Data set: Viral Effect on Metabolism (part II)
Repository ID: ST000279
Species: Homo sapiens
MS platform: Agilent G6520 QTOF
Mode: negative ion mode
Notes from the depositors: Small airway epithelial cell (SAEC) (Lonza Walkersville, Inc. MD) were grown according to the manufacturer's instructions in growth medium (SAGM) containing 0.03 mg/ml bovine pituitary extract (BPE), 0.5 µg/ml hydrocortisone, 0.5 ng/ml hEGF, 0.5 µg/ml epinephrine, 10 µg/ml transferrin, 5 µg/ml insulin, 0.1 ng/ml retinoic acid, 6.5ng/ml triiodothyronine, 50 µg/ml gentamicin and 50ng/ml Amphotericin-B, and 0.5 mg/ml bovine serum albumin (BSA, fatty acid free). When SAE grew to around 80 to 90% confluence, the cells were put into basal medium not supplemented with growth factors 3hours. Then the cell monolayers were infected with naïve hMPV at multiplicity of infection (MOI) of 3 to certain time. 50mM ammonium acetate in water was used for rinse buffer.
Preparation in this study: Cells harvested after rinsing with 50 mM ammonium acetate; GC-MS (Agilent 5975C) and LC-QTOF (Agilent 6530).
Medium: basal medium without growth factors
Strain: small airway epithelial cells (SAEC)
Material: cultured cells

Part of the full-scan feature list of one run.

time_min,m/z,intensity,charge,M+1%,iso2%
0.59,449.276,1.2e3,-,-,-
0.61,423.106,1.2e3,-,-,-
0.64,269.246,2.3e3,1,26,-
0.64,261.126,1.6e3,-,-,-
0.64,365.259,1.6e3,-,-,-
0.64,222.034,1.2e3,-,-,-
0.64,462.280,1.2e3,-,-,-
0.66,236.048,1.2e3,-,-,-
0.66,223.027,1.2e3,-,-,-
0.67,504.231,1.2e3,-,-,-
0.69,295.177,2.1e3,-,-,-
0.69,447.277,1.6e3,-,-,-
0.69,366.108,1.2e3,-,-,-
0.71,449.282,1.2e3,-,-,-
0.72,156.948,1.5e3,-,-,-
0.72,489.291,1.2e3,-,-,-
0.74,263.102,2.1e3,-,-,-
0.74,287.045,1.8e3,-,-,-
0.76,494.967,1.3e3,-,-,-
0.76,439.107,1.2e3,-,-,-
0.79,195.047,1.4e3,-,-,-
0.79,463.289,1.3e3,-,-,-
0.81,462.274,1.2e3,-,-,-
0.82,339.200,1.6e3,-,-,-
0.82,210.919,1.2e3,-,-,-
0.84,285.261,1.7e3,-,-,-
0.84,352.087,1.5e3,-,-,-
0.84,443.093,1.4e3,-,-,-
0.86,459.307,1.4e3,-,-,-
0.86,322.211,1.2e3,-,-,-
0.86,289.121,1.2e3,-,-,-
0.87,309.082,1.3e3,-,-,-
0.87,419.238,1.2e3,-,-,-
0.89,365.253,1.4e3,-,-,-
0.91,345.003,1.5e3,-,-,-
0.91,391.091,1.2e3,-,-,-
0.92,261.123,1.3e3,-,-,-
0.92,474.275,1.3e3,-,-,-
0.92,352.856,1.2e3,-,-,-
0.96,377.188,1.6e3,-,-,-
0.97,196.995,2.4e3,-,-,-
0.97,269.246,2.1e3,-,-,-
0.99,257.048,1.5e3,-,-,-
0.99,258.922,1.5e3,-,-,-
0.99,269.043,1.3e3,-,-,-
1.01,207.013,1.5e3,-,-,-
1.01,339.193,1.4e3,-,-,-
1.02,157.032,1.3e3,-,-,-
1.04,347.012,1.2e3,-,-,-
1.06,365.259,1.7e3,-,-,-
1.06,295.177,1.4e3,-,-,-
1.07,443.085,1.5e3,-,-,-
1.07,257.046,1.4e3,-,-,-
1.09,248.051,2.4e3,-,-,-
1.09,366.110,1.5e3,-,-,-
1.09,463.286,1.2e3,-,-,-
1.09,257.239,1.2e3,-,-,-
1.11,307.011,2.2e3,-,-,-
1.12,423.100,1.3e3,-,-,-
1.12,316.065,1.3e3,-,-,-
1.12,178.049,1.2e3,-,-,-
1.14,341.029,2.2e3,-,-,-
1.14,197.000,1.7e3,-,-,-
1.14,289.073,1.4e3,-,-,-
1.16,263.101,2.2e3,-,-,-
1.17,352.092,1.6e3,-,-,-
1.17,289.120,1.6e3,-,-,-
1.19,265.026,1.4e3,-,-,-
1.21,186.975,1.7e3,-,-,-
1.21,390.247,1.2e3,-,-,-
1.21,391.086,1.2e3,-,-,-
1.22,441.114,1.6e3,-,-,-
1.22,250.036,1.3e3,-,-,-
1.22,157.084,1.2e3,-,-,-
1.22,145.031,1.2e3,-,-,-
1.24,272.087,1.5e3,-,-,-
1.24,372.112,1.4e3,-,-,-
1.24,269.046,1.3e3,-,-,-
1.24,377.193,1.2e3,-,-,-
1.24,423.096,1.2e3,-,-,-
1.26,347.089,1.4e3,-,-,-
1.26,582.367,1.3e3,-,-,-
1.26,446.266,1.2e3,-,-,-
1.27,391.233,1.4e3,-,-,-
1.29,326.027,1.2e3,-,-,-
1.32,383.125,1.9e3,-,-,-
1.32,366.107,1.4e3,-,-,-
1.34,248.053,2.3e3,-,-,-
1.34,295.178,1.7e3,-,-,-
1.37,307.014,2.4e3,-,-,-
1.37,365.247,1.4e3,-,-,-
1.37,462.276,1.3e3,-,-,-
1.39,289.075,1.2e3,-,-,-
1.39,289.119,1.2e3,-,-,-
1.42,285.264,1.5e3,-,-,-
1.42,156.947,1.3e3,-,-,-
1.42,434.281,1.2e3,-,-,-
1.42,439.109,1.2e3,-,-,-
1.44,295.182,1.7e3,-,-,-
1.46,269.247,2.1e3,-,-,-
